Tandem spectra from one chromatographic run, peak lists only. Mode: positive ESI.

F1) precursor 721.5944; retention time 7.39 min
strong (>30%): 721.5959
medium (5-30%): 308.2945 718.4490
weak (<5%): 719.4533 309.2927 719.4940 177.0994 233.1700 390.2366 306.1757 270.1455 418.3023 467.3771 408.2254 228.1408 658.4283 191.0689 554.7133

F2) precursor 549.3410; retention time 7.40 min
strong (>30%): 549.3380
medium (5-30%): 185.0826 139.0741 413.0193 298.3446 425.0057 135.1165 165.0545 186.0863 135.9691 503.3232 547.5078 311.2928 527.7503 546.3807 95.0882 239.1975 206.1156

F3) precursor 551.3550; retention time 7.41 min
strong (>30%): 551.3565
medium (5-30%): 549.3396 167.0680
weak (<5%): 139.0752 308.1517 477.1714 185.0813 492.3333 439.2237 379.2095 357.8226 419.2733 98.9130 245.0996 267.0800 227.0904 489.3173 549.2165

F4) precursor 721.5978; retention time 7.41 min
strong (>30%): 721.5945
medium (5-30%): 308.2945 718.4509 719.4617 309.3023
weak (<5%): 288.1625 486.2755 378.1822 354.1049 599.4212 718.5284 260.1665 658.4333 556.4593 219.0974 399.7839 79.0542 81.0278

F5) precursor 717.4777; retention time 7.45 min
strong (>30%): 717.4758
medium (5-30%): 311.2936 308.2924 283.2630 659.4757 309.2950 117.0918 312.2946 714.4850
weak (<5%): 175.1341 451.2136 654.4692 186.1305 715.5186 660.4822 270.1446 598.4079 661.4749

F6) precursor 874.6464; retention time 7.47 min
strong (>30%): 311.2955 874.6446
medium (5-30%): 312.2987 533.2546 593.2762 871.5714 872.5760 460.2311 594.2772 857.6246 534.2595 89.0588 592.2734 595.3330 459.2208 461.2362
weak (<5%): 505.2278 133.0870

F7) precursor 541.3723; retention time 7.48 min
strong (>30%): 541.3728
medium (5-30%): 275.1102 483.3623
weak (<5%): 282.2801 538.5331 276.1138 281.3066 183.0642 87.0466 283.2864 539.3914 338.1955 485.8984 108.0711 239.1666 165.1711 539.3376 139.0454

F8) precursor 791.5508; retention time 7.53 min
strong (>30%): 791.5498
weak (<5%): 312.2982 311.2962 184.0714 788.6033 313.3013 89.0609 507.2750 787.6022 771.5850 789.6186

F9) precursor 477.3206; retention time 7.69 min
strong (>30%): 477.3198
medium (5-30%): 254.1419
weak (<5%): 125.0597 127.0793 171.0639 311.2972 419.3114 475.4197 81.0718 475.3301 155.0650 190.1194 217.1235 153.0584 98.9833 158.9665 226.9244 185.8829

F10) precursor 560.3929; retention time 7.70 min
strong (>30%): 560.3929
medium (5-30%): 558.3780
weak (<5%): 311.2950 500.3709 305.1700 190.1226 208.1322 162.1292 254.1421 557.4445 388.2532 236.1321 448.2701 558.4625 163.1118 117.0884 180.1431 501.3734

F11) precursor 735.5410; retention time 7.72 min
strong (>30%): 117.0907 175.1334
medium (5-30%): 233.1760 733.4755 732.4680 115.0761 146.1121 204.1549 99.0788 137.1053 176.1361
weak (<5%): 135.1021 733.5464 313.2760 291.2217 87.0417 118.0943 158.1120

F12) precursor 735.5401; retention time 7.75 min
strong (>30%): 117.0902 175.1331 233.1757
medium (5-30%): 733.5441 146.1136 115.0752 118.0951 732.4697 87.0437 137.1063 349.2606 291.2209 166.1273 204.1555 176.1351 99.0806 108.0863
weak (<5%): 135.1012

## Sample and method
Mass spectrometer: maXis
Sample: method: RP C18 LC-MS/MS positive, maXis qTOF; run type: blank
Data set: AMG 500 antibiotics 09222016
Keywords: Fecal, American Gut, antibiotic
